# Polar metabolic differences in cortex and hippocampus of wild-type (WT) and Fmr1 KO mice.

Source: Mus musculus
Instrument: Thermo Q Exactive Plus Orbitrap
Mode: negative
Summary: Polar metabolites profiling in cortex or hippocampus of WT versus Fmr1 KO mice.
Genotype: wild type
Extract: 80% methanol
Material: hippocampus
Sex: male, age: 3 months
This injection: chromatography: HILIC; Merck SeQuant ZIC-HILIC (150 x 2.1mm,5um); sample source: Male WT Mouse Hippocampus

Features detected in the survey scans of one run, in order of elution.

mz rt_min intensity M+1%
249.149 1.76 3.2e5 -
452.278 1.76 1.9e5 -
311.223 1.76 1.7e5 -
523.287 1.76 1.5e5 -
643.289 1.76 1.4e5 -
255.364 1.76 1.4e5 -
303.177 1.76 1.3e5 -
435.252 1.76 1.2e5 -
437.268 1.76 1.1e5 -
500.278 1.76 9.7e4 -
342.265 1.76 8.0e4 -
274.112 1.76 7.6e4 -
464.313 1.76 6.9e4 -
594.342 1.76 6.8e4 -
297.170 1.76 6.3e4 -
494.325 1.76 6.0e4 -
222.144 1.78 3.1e5 -
195.138 1.78 2.5e5 -
557.329 1.78 2.4e5 -
313.238 1.78 2.4e5 25
290.187 1.78 2.3e5 -
333.207 1.78 2.2e5 -
241.181 1.78 2.1e5 -
445.296 1.78 2.0e5 -
167.143 1.78 1.8e5 -
356.172 1.78 1.7e5 -
205.123 1.78 1.6e5 -
369.219 1.78 1.6e5 -
152.995 1.78 1.3e5 -
239.201 1.78 1.2e5 -
233.118 1.78 1.2e5 -
223.133 1.78 1.2e5 -
267.160 1.78 1.2e5 -
312.157 1.78 1.2e5 -
235.170 1.78 9.7e4 -
285.170 1.78 8.4e4 -
484.230 1.78 7.1e4 -
418.268 1.78 7.0e4 -
467.735 1.78 6.7e4 -
327.254 1.78 1.1e5 -
481.314 1.78 9.0e4 -
535.352 1.78 7.7e4 -
580.326 1.78 6.8e4 -
407.280 1.78 6.2e4 -
591.314 1.78 5.4e4 -
157.114 1.80 3.7e5 -
207.138 1.80 3.7e5 -
183.138 1.80 3.1e5 -
169.122 1.80 2.5e5 -
268.138 1.80 2.1e5 -
227.165 1.80 2.0e5 -
239.128 1.80 2.0e5 -
731.024 1.80 1.8e5 -
255.124 1.80 1.8e5 -
522.238 1.80 1.3e5 -
327.217 1.80 1.2e5 -
652.309 1.80 1.2e5 -
360.149 1.80 1.1e5 -
229.180 1.80 1.0e5 -
269.176 1.80 1.0e5 -
154.062 1.80 9.7e4 -
271.155 1.80 9.4e4 -
267.197 1.80 6.9e4 -
325.166 1.80 6.7e4 -
256.101 1.80 6.4e4 -
351.218 1.80 4.5e5 26
251.129 1.80 9.4e4 -
450.206 1.80 8.4e4 -
431.280 1.80 7.6e4 -
378.167 1.80 7.4e4 -
334.211 1.80 7.4e4 -
423.275 1.80 7.0e4 -
446.299 1.80 5.1e4 -
435.275 1.80 5.1e4 -
311.654 1.82 3.1e5 -
188.111 1.82 2.7e5 -
315.197 1.82 1.6e5 -
229.144 1.82 1.6e5 -
167.107 1.82 1.4e5 -
329.190 1.82 1.2e5 -
255.160 1.82 1.1e5 -
226.181 1.82 1.0e5 -
299.186 1.82 8.9e4 -
295.154 1.82 8.3e4 -
283.111 1.82 7.4e4 -
408.286 1.82 6.0e4 -
409.236 1.83 3.8e5 -
270.208 1.83 2.7e5 -
565.363 1.83 1.4e5 -
595.289 1.83 9.7e4 -
449.291 1.83 7.9e4 -
478.293 1.83 6.9e4 -
489.244 1.83 6.9e4 -
120.055 1.85 4.4e5 -
80.337 1.85 3.4e5 -
236.078 1.85 2.6e5 -
90.008 1.85 2.0e5 -
97.065 1.85 1.6e5 -
283.155 1.85 1.4e5 -
130.086 1.85 1.3e5 -
498.750 1.85 1.2e5 -
112.984 1.85 1.1e5 -
289.162 1.85 1.0e5 -
582.342 1.85 9.9e4 -
81.338 1.85 8.7e4 -
357.192 1.85 7.9e4 -
359.207 1.85 6.4e4 -
377.200 1.85 4.5e4 -
371.244 1.85 4.3e4 -
155.107 1.87 3.5e5 -
155.070 1.87 3.3e5 -
189.055 1.87 1.8e5 -
225.113 1.87 1.2e5 -
287.223 1.87 1.1e5 -
224.141 1.87 1.1e5 -
478.229 1.87 7.9e4 -
908.639 1.87 7.9e4 -
221.094 1.87 7.2e4 -
325.201 1.87 6.5e4 -
271.211 1.87 5.3e4 -
621.329 1.88 1.1e5 61
518.298 1.88 7.2e4 -
558.331 1.88 4.8e4 -
563.281 1.88 4.7e4 -
199.133 1.89 3.2e5 -
215.165 1.89 2.3e5 -
924.989 1.89 2.1e5 -
99.044 1.89 2.0e5 -
256.191 1.89 8.9e4 -
91.021 1.89 8.8e4 -
222.646 1.89 8.0e4 -
179.070 1.89 7.8e4 -
251.119 1.89 6.5e4 -
257.060 1.89 5.8e4 -
221.081 1.90 3.5e5 -
273.134 1.90 1.5e5 -
351.254 1.90 1.1e5 -
317.161 1.90 8.7e4 -
644.503 1.90 6.5e4 -
349.002 1.90 5.8e4 -
465.321 1.90 5.4e4 -
958.518 1.92 2.8e5 -
113.060 1.92 2.4e5 -
153.091 1.92 2.4e5 -
125.096 1.92 2.3e5 -
103.557 1.92 2.1e5 -
241.108 1.92 2.0e5 -
88.039 1.92 1.8e5 -
802.439 1.92 1.6e5 -
329.233 1.92 1.6e5 -
169.086 1.92 1.5e5 -
232.157 1.92 9.6e4 -
238.108 1.92 6.4e4 -
458.254 1.92 6.3e4 -
353.233 1.92 4.0e5 23
241.144 1.92 1.4e5 -
288.091 1.92 7.5e4 -
329.176 1.92 4.1e4 -
945.510 1.94 3.6e5 109
227.128 1.94 2.5e5 -
103.501 1.94 2.5e5 -
924.485 1.94 1.9e5 -
85.772 1.94 1.7e5 -
918.559 1.94 1.5e5 -
918.579 1.94 1.5e5 -
127.112 1.94 1.4e5 -
271.119 1.94 9.9e4 -
169.097 1.94 8.6e4 -
356.674 1.94 8.5e4 -
406.272 1.94 8.2e4 -
514.241 1.94 7.4e4 -
622.336 1.94 7.4e4 -
347.633 1.94 7.2e4 -
375.181 1.94 7.1e4 -
339.667 1.94 6.7e4 -
265.108 1.94 6.4e4 -
363.203 1.94 5.6e4 -
301.158 1.95 2.9e5 22
515.175 1.95 1.2e5 -
301.144 1.95 8.0e4 -
323.199 1.95 5.0e4 -
315.218 1.95 4.7e4 -
468.162 1.95 4.5e4 -
392.289 1.95 4.4e4 -
959.527 1.97 2.4e5 73
141.091 1.97 2.3e5 -
78.742 1.97 2.2e5 -
78.705 1.97 1.9e5 -
187.133 1.97 1.9e5 -
802.944 1.97 1.5e5 -
103.613 1.97 1.4e5 -
328.213 1.97 1.3e5 -
315.525 1.97 1.0e5 -
211.097 1.97 1.0e5 -
299.223 1.97 9.7e4 -
143.070 1.97 9.7e4 -
323.450 1.97 9.3e4 -
288.255 1.97 7.5e4 -
512.655 1.97 5.4e4 -
343.132 1.97 1.9e5 -
